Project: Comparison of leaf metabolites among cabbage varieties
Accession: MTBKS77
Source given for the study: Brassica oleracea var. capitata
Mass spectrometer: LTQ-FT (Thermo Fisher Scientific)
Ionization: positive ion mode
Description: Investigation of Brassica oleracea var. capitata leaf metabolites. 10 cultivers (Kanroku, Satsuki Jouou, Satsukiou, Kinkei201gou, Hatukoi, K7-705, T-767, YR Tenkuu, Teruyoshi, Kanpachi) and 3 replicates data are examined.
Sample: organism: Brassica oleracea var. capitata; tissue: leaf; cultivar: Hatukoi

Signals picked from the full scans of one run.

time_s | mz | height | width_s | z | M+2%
2468 | 712.487 | 1.5e4 | 14 | - | -
2468 | 1119.645 | 1.5e4 | 16 | - | -
2468 | 610.306 | 1.1e4 | 199 | - | -
2470 | 545.943 | 1.2e4 | 16 | 3 | -
2470 | 376.021 | 1.1e4 | 14 | - | -
2470 | 378.018 | 9.6e3 | 12 | - | -
2470 | 343.266 | 8.1e3 | 20 | - | -
2472 | 338.342 | 5.9e4 | 18 | 1 | -
2472 | 758.496 | 8.4e3 | 16 | - | -
2474 | 541.280 | 3.2e4 | 10 | - | -
2474 | 683.464 | 1.2e4 | 46 | - | -
2474 | 597.488 | 9.6e3 | 36 | - | -
2476 | 382.029 | 2.9e4 | 36 | - | -
2476 | 253.086 | 2.3e4 | 26 | - | -
2476 | 376.021 | 1.3e4 | 12 | - | -
2476 | 758.557 | 9.1e3 | 12 | - | -
2478 | 224.186 | 1.2e4 | 89 | - | -
2480 | 591.498 | 9.5e3 | 10 | - | -
2480 | 704.490 | 7.6e3 | 16 | - | -
2482 | 308.000 | 2.9e4 | 32 | - | -
2482 | 463.130 | 1.8e4 | 117 | - | -
2482 | 640.286 | 1.4e4 | 34 | - | -
2482 | 707.481 | 1.4e4 | 68 | - | -
2482 | 700.500 | 1.3e4 | 63 | - | -
2482 | 811.902 | 1.1e4 | 48 | - | -
2482 | 235.186 | 1.1e4 | 66 | - | -
2484 | 609.269 | 3.5e4 | 67 | - | -
2484 | 1104.706 | 1.6e4 | 109 | - | -
2484 | 1119.767 | 1.0e4 | 22 | - | -
2484 | 469.338 | 8.8e3 | 56 | - | -
2484 | 338.334 | 8.3e3 | 18 | - | -
2486 | 713.511 | 2.8e4 | 86 | - | -
2486 | 309.997 | 2.4e4 | 26 | - | -
2486 | 687.512 | 1.2e4 | 14 | - | -
2486 | 699.461 | 1.1e4 | 36 | - | -
2486 | 915.605 | 8.8e3 | 35 | - | -
2488 | 376.021 | 1.8e4 | 16 | - | -
2488 | 605.381 | 1.4e4 | 60 | - | -
2488 | 686.453 | 1.4e4 | 212 | - | -
2488 | 696.468 | 1.3e4 | 43 | - | -
2488 | 810.939 | 1.3e4 | 74 | - | -
2488 | 708.437 | 1.0e4 | 59 | - | -
2488 | 1119.799 | 8.0e3 | 42 | - | -
2490 | 1101.632 | 1.6e4 | 69 | - | -
2492 | 711.482 | 1.2e4 | 62 | - | -
2494 | 381.035 | 3.9e4 | 39 | - | -
2494 | 672.468 | 1.4e4 | 32 | - | -
2494 | 223.491 | 1.2e4 | 55 | - | -
2494 | 540.927 | 8.9e3 | 20 | - | -
2494 | 266.227 | 7.9e3 | 40 | - | -
2496 | 249.206 | 1.5e4 | 55 | - | -
2496 | 707.450 | 9.3e3 | 16 | - | -
2496 | 742.539 | 9.1e3 | 14 | - | -
2496 | 810.455 | 7.9e3 | 60 | - | -
2496 | 688.469 | 7.8e3 | 56 | - | -
2498 | 315.093 | 1.7e4 | 42 | - | -
2498 | 1294.758 | 1.3e4 | 29 | - | -
2498 | 738.507 | 1.0e4 | 39 | - | -
2498 | 546.278 | 1.0e4 | 23 | - | -
2498 | 235.187 | 8.0e3 | 29 | - | -
2500 | 308.000 | 2.6e4 | 16 | - | -
2500 | 1147.759 | 8.8e3 | 42 | - | -
2502 | 382.029 | 3.1e4 | 33 | - | -
2502 | 835.535 | 2.6e4 | 88 | - | -
2502 | 687.512 | 1.0e4 | 21 | - | -
2504 | 711.482 | 1.5e4 | 13 | - | -
2504 | 686.499 | 1.2e4 | 67 | - | -
2504 | 540.624 | 1.1e4 | 15 | - | -
2506 | 694.452 | 1.6e4 | 40 | - | -
2506 | 1218.776 | 1.3e4 | 84 | - | -
2506 | 710.472 | 1.0e4 | 17 | - | -
2506 | 556.173 | 8.3e3 | 13 | - | -
2507 | 309.997 | 2.0e4 | 19 | - | -
2507 | 358.368 | 1.7e4 | 11 | - | -
2507 | 1118.794 | 9.3e3 | 84 | - | -
2507 | 223.485 | 9.3e3 | 13 | - | -
2509 | 308.000 | 2.4e4 | 11 | - | -
2509 | 496.323 | 1.8e4 | 11 | - | -
2509 | 1495.799 | 1.7e4 | 35 | - | -
2509 | 341.251 | 1.5e4 | 41 | - | -
2509 | 730.528 | 1.4e4 | 11 | - | -
2509 | 345.282 | 1.2e4 | 82 | - | -
2509 | 812.419 | 1.2e4 | 17 | - | -
2511 | 778.524 | 2.2e4 | 24 | - | -
2511 | 380.040 | 2.1e4 | 29 | - | -
2511 | 1120.657 | 9.7e3 | 25 | - | -
2513 | 1118.649 | 2.9e4 | 614 | - | -
2513 | 1153.153 | 1.5e4 | 19 | 2 | -
2513 | 376.021 | 1.1e4 | 8 | - | -
2513 | 745.465 | 8.0e3 | 23 | - | -
2515 | 762.528 | 1.2e4 | 15 | - | -
2518 | 253.086 | 2.7e4 | 38 | - | -
2518 | 685.466 | 2.1e4 | 66 | - | -
2518 | 779.502 | 1.3e4 | 80 | - | -
2518 | 609.238 | 9.7e3 | 123 | - | -
2520 | 266.232 | 3.6e4 | 55 | - | -
2520 | 378.018 | 1.2e4 | 29 | - | -
2522 | 541.281 | 3.7e4 | 150 | - | -
2522 | 1124.722 | 1.5e4 | 23 | - | -
2522 | 759.573 | 1.5e4 | 73 | - | -
